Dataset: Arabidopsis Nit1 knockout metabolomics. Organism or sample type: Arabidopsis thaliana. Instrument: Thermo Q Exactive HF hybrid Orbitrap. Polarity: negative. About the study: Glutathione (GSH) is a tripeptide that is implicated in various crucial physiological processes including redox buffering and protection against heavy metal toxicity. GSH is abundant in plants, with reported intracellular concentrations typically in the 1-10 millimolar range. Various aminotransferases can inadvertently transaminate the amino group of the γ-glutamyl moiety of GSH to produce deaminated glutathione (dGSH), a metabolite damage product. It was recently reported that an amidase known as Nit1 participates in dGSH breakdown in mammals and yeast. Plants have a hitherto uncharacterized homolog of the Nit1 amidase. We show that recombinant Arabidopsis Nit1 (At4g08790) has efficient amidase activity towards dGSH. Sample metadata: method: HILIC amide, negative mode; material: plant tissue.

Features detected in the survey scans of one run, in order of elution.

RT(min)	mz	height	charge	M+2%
1.21	167.0342	1.3e6	1	-
1.21	370.0702	1.1e6	1	34
1.21	101.9326	8.9e5	1	-
1.21	151.0391	6.3e5	-	-
1.21	397.0892	5.7e5	1	-
1.21	112.0393	2.6e5	-	-
1.21	254.0308	3.0e5	-	-
1.21	289.7440	2.9e5	-	-
1.21	287.7469	2.9e5	-	-
1.22	327.9327	3.3e6	1	-
1.22	226.8301	3.1e6	-	-
1.22	316.7393	2.1e6	-	-
1.22	381.9433	1.9e6	-	-
1.22	380.7143	1.7e6	-	-
1.22	334.0936	1.5e6	1	-
1.22	318.7375	9.1e5	-	-
1.22	471.6182	7.4e5	-	-
1.22	245.8042	6.2e5	-	-
1.22	380.0990	5.3e5	-	-
1.22	253.8096	4.7e5	-	-
1.22	274.0725	3.8e5	-	-
1.22	255.8331	3.8e5	-	-
1.22	379.6826	3.5e5	-	-
1.22	227.8302	3.3e5	-	-
1.22	313.8390	2.5e5	-	-
1.22	247.8014	2.4e5	-	-
1.22	242.0826	2.3e5	-	-
1.22	349.7551	2.2e5	-	-
1.22	254.7747	2.2e5	-	-
1.23	119.9065	6.4e5	-	-
1.23	163.8966	6.1e5	-	-
1.23	129.9353	4.5e5	-	-
1.23	347.7581	3.8e5	-	-
1.23	252.7778	3.5e5	-	-
1.23	165.8936	2.2e5	-	-
1.24	144.9225	2.7e6	1	1
1.24	115.9196	2.4e6	-	-
1.24	116.9274	1.5e6	-	-
1.24	196.9757	1.5e6	-	-
1.24	101.9326	1.2e6	-	-
1.24	187.0507	8.7e5	-	-
1.24	173.9255	7.7e5	-	-
1.24	224.8033	5.3e5	-	-
1.24	98.9380	5.0e5	-	-
1.24	213.9635	4.5e5	-	-
1.24	330.0621	4.4e5	1	-
1.24	99.9246	4.2e5	-	-
1.24	102.9308	3.1e5	-	-
1.24	116.9198	2.9e5	-	-
1.24	263.0159	2.6e5	-	-
1.24	198.0040	2.2e5	-	-
1.24	101.0232	3.3e6	1	-
1.24	61.9870	3.1e6	-	-
1.24	115.9197	2.3e6	-	-
1.24	91.0025	2.3e6	-	-
1.24	167.0376	1.5e6	-	-
1.24	255.8224	1.2e6	-	-
1.24	257.8194	9.7e5	-	-
1.24	293.0705	7.8e5	-	-
1.24	137.8971	4.8e5	-	-
1.24	162.8382	4.7e5	-	-
1.24	160.8412	4.6e5	-	-
1.24	171.0655	4.0e5	-	-
1.24	169.0400	3.4e5	-	-
1.24	259.8163	2.9e5	-	-
1.24	187.8605	2.5e5	-	-
1.25	134.8936	1.6e6	-	-
1.25	199.8046	9.0e5	-	-
1.25	240.9966	4.2e5	-	-
1.25	155.8648	3.2e5	-	-
1.26	197.8075	1.7e6	-	-
1.26	473.0818	1.6e6	-	-
1.26	510.1411	1.5e6	1	6
1.26	195.8104	1.4e6	-	-
1.26	624.1347	1.1e6	-	-
1.26	314.0133	9.6e5	-	-
1.26	136.8906	4.4e5	-	-
1.26	299.9192	3.7e5	-	-
1.26	241.9952	3.7e5	-	-
1.26	450.1198	2.8e5	1	-
1.26	509.1573	2.7e5	-	-
1.27	693.2603	1.4e6	-	-
1.27	215.0194	1.1e6	-	-
1.27	508.9954	1.1e6	1	-
1.27	819.5292	5.2e5	-	-
1.27	261.0255	4.8e5	-	-
1.27	289.0204	4.4e5	-	-
1.27	187.0242	3.3e5	-	-
1.27	822.3185	2.9e5	-	-
1.27	96.0079	2.5e5	-	-
1.27	543.9222	2.5e5	1	17
1.27	185.0351	1.1e6	-	-
1.27	679.2445	5.9e5	1	-
1.27	546.1181	4.6e5	-	-
1.27	115.0390	4.1e5	-	-
1.27	127.0390	3.9e5	-	-
1.27	573.1380	3.0e5	-	-
1.27	541.9251	2.4e5	-	-
1.28	763.1746	3.4e6	1	13
1.28	556.1467	2.2e6	1	5
